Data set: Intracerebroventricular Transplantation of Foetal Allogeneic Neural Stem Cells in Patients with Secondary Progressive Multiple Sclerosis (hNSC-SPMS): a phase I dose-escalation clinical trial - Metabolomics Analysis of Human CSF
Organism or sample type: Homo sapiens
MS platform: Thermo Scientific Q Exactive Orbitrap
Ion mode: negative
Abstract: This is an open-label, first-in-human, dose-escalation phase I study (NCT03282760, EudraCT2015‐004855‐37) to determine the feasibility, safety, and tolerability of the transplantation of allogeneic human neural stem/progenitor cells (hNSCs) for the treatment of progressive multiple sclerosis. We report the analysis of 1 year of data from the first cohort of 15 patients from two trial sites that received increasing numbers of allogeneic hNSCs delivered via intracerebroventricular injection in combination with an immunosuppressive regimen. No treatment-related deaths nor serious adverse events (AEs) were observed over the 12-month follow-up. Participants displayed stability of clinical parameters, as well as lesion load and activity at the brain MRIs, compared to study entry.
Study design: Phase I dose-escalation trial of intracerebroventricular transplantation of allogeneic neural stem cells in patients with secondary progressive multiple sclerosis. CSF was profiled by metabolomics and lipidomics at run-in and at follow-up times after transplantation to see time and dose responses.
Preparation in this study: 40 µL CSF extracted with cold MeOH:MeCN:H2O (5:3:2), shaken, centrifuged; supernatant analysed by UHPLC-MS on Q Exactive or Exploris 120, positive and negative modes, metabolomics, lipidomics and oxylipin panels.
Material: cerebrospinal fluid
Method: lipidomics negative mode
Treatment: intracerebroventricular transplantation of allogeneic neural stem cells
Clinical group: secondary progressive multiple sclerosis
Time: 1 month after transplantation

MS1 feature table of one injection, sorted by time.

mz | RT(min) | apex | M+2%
239.202 | 2.04 | 2.3e4 | -
302.023 | 2.04 | 1.9e4 | -
466.111 | 2.04 | 1.8e4 | -
312.497 | 2.05 | 2.4e4 | -
227.140 | 2.05 | 2.3e4 | -
296.509 | 2.05 | 2.2e4 | -
159.893 | 2.05 | 1.5e4 | -
291.200 | 2.06 | 7.4e4 | -
417.210 | 2.06 | 1.6e4 | -
192.077 | 2.06 | 1.5e4 | -
229.109 | 2.06 | 1.5e4 | -
277.156 | 2.06 | 1.3e4 | -
194.082 | 2.06 | 1.1e4 | -
255.171 | 2.06 | 1.6e4 | -
200.129 | 2.06 | 1.6e4 | -
195.077 | 2.06 | 1.5e4 | -
225.149 | 2.06 | 9.3e3 | -
321.210 | 2.07 | 2.1e4 | -
247.170 | 2.07 | 1.9e4 | -
278.151 | 2.07 | 1.7e4 | -
231.135 | 2.07 | 1.6e4 | -
243.135 | 2.07 | 1.6e4 | -
244.155 | 2.07 | 1.6e4 | -
148.820 | 2.07 | 1.5e4 | -
191.093 | 2.07 | 1.4e4 | -
264.136 | 2.07 | 1.3e4 | -
247.145 | 2.07 | 1.2e4 | -
231.125 | 2.07 | 1.1e4 | -
193.109 | 2.07 | 9.9e3 | -
375.181 | 2.08 | 1.5e4 | -
146.071 | 2.08 | 1.4e4 | -
202.108 | 2.08 | 1.4e4 | -
208.097 | 2.08 | 1.2e4 | -
177.066 | 2.08 | 1.2e4 | -
179.093 | 2.08 | 1.0e4 | -
226.108 | 2.09 | 1.3e4 | -
140.082 | 2.09 | 1.1e4 | -
315.022 | 2.09 | 2.2e4 | -
604.362 | 2.09 | 2.1e4 | -
311.063 | 2.09 | 2.0e4 | -
329.074 | 2.09 | 1.9e4 | -
295.228 | 2.09 | 1.6e4 | -
240.161 | 2.09 | 1.2e4 | -
493.124 | 2.09 | 1.2e4 | -
250.120 | 2.10 | 1.4e4 | -
301.167 | 2.10 | 1.4e4 | -
222.976 | 2.10 | 1.4e4 | -
134.060 | 2.10 | 1.3e4 | -
215.093 | 2.10 | 1.2e4 | -
179.118 | 2.10 | 1.2e4 | -
129.054 | 2.10 | 1.1e4 | -
156.894 | 2.10 | 1.0e4 | -
216.124 | 2.10 | 1.9e4 | -
283.228 | 2.10 | 1.9e4 | -
174.001 | 2.10 | 1.5e4 | -
174.992 | 2.10 | 1.2e4 | -
540.331 | 2.11 | 3.9e4 | -
148.051 | 2.11 | 1.8e4 | -
229.144 | 2.11 | 1.3e4 | -
473.283 | 2.12 | 3.7e4 | -
480.309 | 2.12 | 3.3e4 | -
259.119 | 2.12 | 3.1e4 | -
203.093 | 2.12 | 1.4e4 | -
361.081 | 2.12 | 1.4e4 | -
133.040 | 2.12 | 1.2e4 | -
473.078 | 2.12 | 1.2e4 | -
206.093 | 2.12 | 1.9e4 | -
154.050 | 2.12 | 1.9e4 | -
238.145 | 2.12 | 1.9e4 | -
152.082 | 2.12 | 1.6e4 | -
280.167 | 2.12 | 1.5e4 | -
217.109 | 2.12 | 1.4e4 | -
238.892 | 2.12 | 1.1e4 | -
165.066 | 2.13 | 2.9e4 | -
132.044 | 2.13 | 1.8e4 | -
238.156 | 2.13 | 1.7e4 | -
183.077 | 2.13 | 1.6e4 | -
393.105 | 2.13 | 1.1e4 | -
293.180 | 2.14 | 9.8e4 | -
327.094 | 2.14 | 2.5e4 | -
157.061 | 2.14 | 2.4e4 | -
187.087 | 2.14 | 1.6e4 | -
182.118 | 2.14 | 1.4e4 | -
601.110 | 2.14 | 1.4e4 | -
344.999 | 2.14 | 1.2e4 | -
156.102 | 2.14 | 1.1e4 | -
573.091 | 2.15 | 2.0e4 | -
600.110 | 2.15 | 1.7e4 | -
227.165 | 2.16 | 3.0e4 | -
284.170 | 2.16 | 1.7e4 | -
580.362 | 2.16 | 1.1e5 | -
226.119 | 2.16 | 1.1e4 | -
662.056 | 2.17 | 3.5e4 | -
511.008 | 2.17 | 2.5e4 | -
270.146 | 2.17 | 2.0e4 | -
300.263 | 2.17 | 1.8e4 | -
466.111 | 2.17 | 1.5e4 | -
365.164 | 2.17 | 1.5e4 | -
286.203 | 2.17 | 1.3e4 | -
331.053 | 2.18 | 9.0e4 | -
635.037 | 2.18 | 4.5e4 | -
637.035 | 2.18 | 3.5e4 | -
441.066 | 2.18 | 3.2e4 | -
327.233 | 2.18 | 3.2e4 | -
636.038 | 2.18 | 3.0e4 | -
281.151 | 2.18 | 1.7e4 | -
160.097 | 2.18 | 1.2e4 | -
439.068 | 2.19 | 6.8e4 | -
279.172 | 2.20 | 2.5e4 | -
457.317 | 2.20 | 2.5e4 | -
223.108 | 2.20 | 2.1e4 | -
488.109 | 2.20 | 2.1e4 | -
224.129 | 2.20 | 3.1e4 | -
333.138 | 2.20 | 2.5e4 | -
175.087 | 2.20 | 2.4e4 | -
134.046 | 2.20 | 2.0e4 | -
173.071 | 2.20 | 1.9e4 | -
156.066 | 2.20 | 1.8e4 | -
464.059 | 2.21 | 2.9e4 | -
165.102 | 2.21 | 2.4e4 | -
164.980 | 2.21 | 2.3e4 | -
238.671 | 2.22 | 1.1e5 | -
223.119 | 2.22 | 1.0e5 | -
222.934 | 2.22 | 9.6e4 | -
335.573 | 2.22 | 8.3e4 | -
321.063 | 2.22 | 6.6e4 | -
501.070 | 2.22 | 5.7e4 | -
212.129 | 2.22 | 4.4e4 | -
395.069 | 2.22 | 4.4e4 | -
285.065 | 2.22 | 4.1e4 | -
250.145 | 2.22 | 4.1e4 | -
185.118 | 2.22 | 3.9e4 | -
232.924 | 2.22 | 3.7e4 | -
388.061 | 2.22 | 3.6e4 | -
305.216 | 2.22 | 3.4e4 | -
198.113 | 2.22 | 3.3e4 | -
167.090 | 2.22 | 3.0e4 | -
430.692 | 2.22 | 3.0e4 | -
126.904 | 2.22 | 2.6e4 | -
595.101 | 2.23 | 1.1e5 | -
206.996 | 2.23 | 9.6e4 | -
463.096 | 2.23 | 8.2e4 | -
433.030 | 2.23 | 7.0e4 | -
317.072 | 2.23 | 6.3e4 | -
340.203 | 2.23 | 6.2e4 | -
302.006 | 2.23 | 6.0e4 | -
526.091 | 2.23 | 5.5e4 | -
203.029 | 2.23 | 4.9e4 | -
595.122 | 2.23 | 4.4e4 | -
211.145 | 2.23 | 4.1e4 | -
527.020 | 2.23 | 4.0e4 | -
214.144 | 2.23 | 3.8e4 | -
225.185 | 2.23 | 3.7e4 | -
220.109 | 2.23 | 3.6e4 | -
205.098 | 2.23 | 3.3e4 | -
432.033 | 2.24 | 1.1e5 | -
284.974 | 2.24 | 4.6e4 | -
500.073 | 2.24 | 4.4e4 | -
284.992 | 2.24 | 3.6e4 | -
214.189 | 2.24 | 3.1e4 | -
270.216 | 2.24 | 3.0e4 | -
267.171 | 2.25 | 2.7e4 | -
157.097 | 2.26 | 6.4e4 | -
596.102 | 2.26 | 5.8e4 | -
510.064 | 2.26 | 2.8e4 | -
269.013 | 2.26 | 2.1e4 | -
297.244 | 2.26 | 1.2e5 | -
299.259 | 2.26 | 7.3e4 | -
207.113 | 2.26 | 4.3e4 | -
143.107 | 2.26 | 3.3e4 | -
307.195 | 2.26 | 3.0e4 | -
200.173 | 2.26 | 2.1e4 | -
140.071 | 2.27 | 1.1e5 | -
432.305 | 2.27 | 5.3e4 | -
228.124 | 2.27 | 3.2e4 | -
279.172 | 2.27 | 3.2e4 | -
255.135 | 2.27 | 3.1e4 | -
531.046 | 2.27 | 2.9e4 | -
216.124 | 2.27 | 2.6e4 | -
161.071 | 2.27 | 2.2e4 | -
391.020 | 2.28 | 8.3e4 | -
450.062 | 2.29 | 4.6e4 | -
341.269 | 2.29 | 3.6e4 | -
407.266 | 2.29 | 3.1e4 | -
144.102 | 2.29 | 2.1e4 | -
239.201 | 2.29 | 3.0e4 | -
260.141 | 2.29 | 1.7e4 | -
247.031 | 2.30 | 1.1e5 | -
433.102 | 2.30 | 8.0e4 | -
169.034 | 2.30 | 7.9e4 | -
179.019 | 2.30 | 7.4e4 | -
377.039 | 2.30 | 6.1e4 | -
179.056 | 2.30 | 4.1e4 | -
213.185 | 2.31 | 1.2e5 | -
247.044 | 2.31 | 1.2e5 | -
164.821 | 2.31 | 1.2e5 | -
193.035 | 2.31 | 1.0e5 | -
225.061 | 2.31 | 1.0e5 | -
147.029 | 2.31 | 7.2e4 | -
207.087 | 2.31 | 6.8e4 | -
211.046 | 2.31 | 6.0e4 | -
133.985 | 2.31 | 5.9e4 | -
153.002 | 2.31 | 4.8e4 | -
195.014 | 2.31 | 3.9e4 | -
151.987 | 2.31 | 3.3e4 | -
169.016 | 2.31 | 2.5e4 | -
137.026 | 2.31 | 2.3e4 | -
213.025 | 2.31 | 2.2e4 | -
132.976 | 2.31 | 2.2e4 | -
509.027 | 2.32 | 3.1e4 | -
602.347 | 2.33 | 1.1e5 | -
244.997 | 2.33 | 8.2e4 | -
359.048 | 2.33 | 7.9e4 | -
465.093 | 2.33 | 5.6e4 | -
746.138 | 2.33 | 5.2e4 | -
283.995 | 2.33 | 5.0e4 | -
583.029 | 2.33 | 4.0e4 | -
152.985 | 2.33 | 3.4e4 | -
507.048 | 2.33 | 2.9e4 | -
224.129 | 2.33 | 2.5e4 | -
211.133 | 2.33 | 1.9e4 | -
208.975 | 2.34 | 1.2e5 | -
232.924 | 2.34 | 1.0e5 | -
471.066 | 2.34 | 9.8e4 | -
479.108 | 2.34 | 8.8e4 | -
490.998 | 2.34 | 8.6e4 | -
418.959 | 2.34 | 7.5e4 | -
507.139 | 2.34 | 7.5e4 | -
287.045 | 2.34 | 7.4e4 | -
431.123 | 2.34 | 7.3e4 | -
491.090 | 2.34 | 7.2e4 | -
565.018 | 2.34 | 6.0e4 | -
345.032 | 2.34 | 6.0e4 | -
488.108 | 2.34 | 5.8e4 | -
154.946 | 2.34 | 5.7e4 | -
266.963 | 2.34 | 5.6e4 | -
493.124 | 2.34 | 4.8e4 | -
199.133 | 2.34 | 4.5e4 | -
282.983 | 2.34 | 4.2e4 | -
655.067 | 2.34 | 4.0e4 | -
302.985 | 2.34 | 3.3e4 | -
227.986 | 2.34 | 2.8e4 | -
453.037 | 2.35 | 1.2e5 | -
388.283 | 2.35 | 1.1e5 | -
437.025 | 2.35 | 1.1e5 | -
305.964 | 2.35 | 7.2e4 | -
274.972 | 2.35 | 6.9e4 | -
731.067 | 2.35 | 6.6e4 | -
306.961 | 2.35 | 6.3e4 | -
473.109 | 2.35 | 5.2e4 | -
803.105 | 2.35 | 5.0e4 | -
527.020 | 2.35 | 4.8e4 | -
508.030 | 2.35 | 4.4e4 | -
477.093 | 2.35 | 4.2e4 | -
300.013 | 2.35 | 3.4e4 | -
604.088 | 2.36 | 5.6e4 | -
434.320 | 2.36 | 5.2e4 | -
397.245 | 2.36 | 4.1e4 | -
453.091 | 2.36 | 3.2e4 | -
270.184 | 2.36 | 2.6e4 | -
205.109 | 2.36 | 2.2e4 | -
323.220 | 2.37 | 5.0e4 | -
255.659 | 2.37 | 3.5e4 | -
338.240 | 2.37 | 3.2e4 | -
254.805 | 2.37 | 2.8e4 | -
655.421 | 2.38 | 9.6e4 | -
192.114 | 2.38 | 3.5e4 | -
327.094 | 2.38 | 2.9e4 | -
220.109 | 2.38 | 2.1e4 | -
201.061 | 2.38 | 2.0e4 | -
321.210 | 2.39 | 3.2e4 | -
224.140 | 2.39 | 2.0e4 | -
333.138 | 2.40 | 4.4e4 | -
362.263 | 2.40 | 3.7e4 | -
170.081 | 2.40 | 3.2e4 | -
685.115 | 2.41 | 4.1e4 | -
154.086 | 2.42 | 1.0e5 | -
473.283 | 2.42 | 8.7e4 | -
313.658 | 2.42 | 8.6e4 | -
223.681 | 2.42 | 7.2e4 | -
212.129 | 2.42 | 5.4e4 | -
210.124 | 2.42 | 5.4e4 | -
152.071 | 2.42 | 4.8e4 | -
203.029 | 2.42 | 3.7e4 | -
396.070 | 2.42 | 1.1e5 | -
317.072 | 2.42 | 1.1e5 | -
159.946 | 2.42 | 8.7e4 | -
301.041 | 2.42 | 8.4e4 | -
397.066 | 2.42 | 7.3e4 | -
436.206 | 2.42 | 5.5e4 | -
285.065 | 2.44 | 6.9e4 | -
217.039 | 2.44 | 6.0e4 | -
598.081 | 2.44 | 4.9e4 | -
141.066 | 2.44 | 3.9e4 | -
480.309 | 2.45 | 1.1e5 | -
645.066 | 2.45 | 7.0e4 | -
527.021 | 2.45 | 6.4e4 | -
683.092 | 2.45 | 5.7e4 | -
284.992 | 2.45 | 5.5e4 | -
639.033 | 2.45 | 5.5e4 | -
759.044 | 2.45 | 4.6e4 | -
598.131 | 2.46 | 8.2e4 | -
664.055 | 2.46 | 6.4e4 | -
540.331 | 2.46 | 6.3e4 | -
243.060 | 2.47 | 1.1e5 | -
391.020 | 2.47 | 5.5e4 | -
434.067 | 2.47 | 4.9e4 | -
316.058 | 2.47 | 4.6e4 | -
159.975 | 2.47 | 4.5e4 | -
435.009 | 2.47 | 3.6e4 | -
223.676 | 2.48 | 9.5e4 | -
224.670 | 2.48 | 6.1e4 | -
573.090 | 2.48 | 4.9e4 | -
166.098 | 2.48 | 3.4e4 | -
322.051 | 2.48 | 1.1e5 | -
170.118 | 2.48 | 8.1e4 | -
223.145 | 2.48 | 8.0e4 | -
228.160 | 2.48 | 7.5e4 | -
239.162 | 2.48 | 6.0e4 | -
153.066 | 2.48 | 4.2e4 | -
184.097 | 2.48 | 4.2e4 | -
170.081 | 2.48 | 3.3e4 | -
283.166 | 2.49 | 1.2e5 | -
511.007 | 2.49 | 1.0e5 | -
638.034 | 2.49 | 9.4e4 | -
463.096 | 2.49 | 9.1e4 | -
663.056 | 2.49 | 8.7e4 | -
137.071 | 2.49 | 7.6e4 | -
327.094 | 2.49 | 6.3e4 | -
506.051 | 2.49 | 5.8e4 | -
525.041 | 2.49 | 5.0e4 | -
595.495 | 2.49 | 4.8e4 | -
259.119 | 2.49 | 4.5e4 | -
390.313 | 2.49 | 3.9e4 | -
227.004 | 2.50 | 1.1e5 | -
253.075 | 2.50 | 7.4e4 | -
210.066 | 2.50 | 5.9e4 | -
369.301 | 2.50 | 5.6e4 | -
223.681 | 2.50 | 4.1e4 | -
138.055 | 2.50 | 3.3e4 | -
192.114 | 2.50 | 2.9e4 | -
321.062 | 2.51 | 8.4e4 | -
614.076 | 2.51 | 5.9e4 | -
151.087 | 2.51 | 3.5e4 | -
407.085 | 2.52 | 1.1e5 | -
450.061 | 2.54 | 1.0e5 | -
501.069 | 2.54 | 8.6e4 | -
192.981 | 2.54 | 6.2e4 | -
323.048 | 2.56 | 1.2e5 | -
502.088 | 2.56 | 1.1e5 | -
579.180 | 2.56 | 1.0e5 | -
433.029 | 2.56 | 1.0e5 | -
319.034 | 2.56 | 8.6e4 | -
460.845 | 2.57 | 9.1e4 | -
271.013 | 2.57 | 8.6e4 | -
584.103 | 2.57 | 7.3e4 | -
434.012 | 2.57 | 6.9e4 | -
437.026 | 2.57 | 6.2e4 | -
218.006 | 2.57 | 6.2e4 | -
358.993 | 2.58 | 9.9e4 | -
417.072 | 2.58 | 9.5e4 | -
226.987 | 2.58 | 7.8e4 | -
415.093 | 2.58 | 7.3e4 | -
283.994 | 2.58 | 7.0e4 | -
432.123 | 2.59 | 8.3e4 | -
500.073 | 2.59 | 6.9e4 | -
849.220 | 2.61 | 1.1e5 | -
365.267 | 2.61 | 8.1e4 | -
171.102 | 2.61 | 4.9e4 | -
530.137 | 2.62 | 8.3e4 | -
316.058 | 2.62 | 7.6e4 | -
911.185 | 2.62 | 6.4e4 | -
169.097 | 2.63 | 3.9e4 | -
417.323 | 2.65 | 1.2e5 | -
493.069 | 2.65 | 1.1e5 | -
333.138 | 2.65 | 6.8e4 | -
305.198 | 2.65 | 6.1e4 | -
180.102 | 2.65 | 3.1e4 | -
659.027 | 2.66 | 1.1e5 | -
580.070 | 2.66 | 8.2e4 | -
835.189 | 2.66 | 7.3e4 | -
193.098 | 2.66 | 5.6e4 | -
531.046 | 2.67 | 1.2e5 | -
1001.217 | 2.67 | 1.1e5 | 107
699.076 | 2.67 | 9.6e4 | -
217.039 | 2.67 | 6.7e4 | -
159.975 | 2.67 | 4.7e4 | -
226.036 | 2.67 | 4.5e4 | -
188.129 | 2.67 | 3.2e4 | -
525.060 | 2.69 | 1.1e5 | -
984.207 | 2.69 | 1.0e5 | -
171.138 | 2.69 | 8.0e4 | -
212.129 | 2.69 | 4.5e4 | -
397.332 | 2.69 | 8.9e4 | -
506.051 | 2.69 | 7.2e4 | -
655.123 | 2.71 | 1.1e5 | -
232.924 | 2.71 | 1.1e5 | -
593.480 | 2.71 | 1.1e5 | -
585.099 | 2.71 | 9.5e4 | -
681.297 | 2.71 | 8.4e4 | -
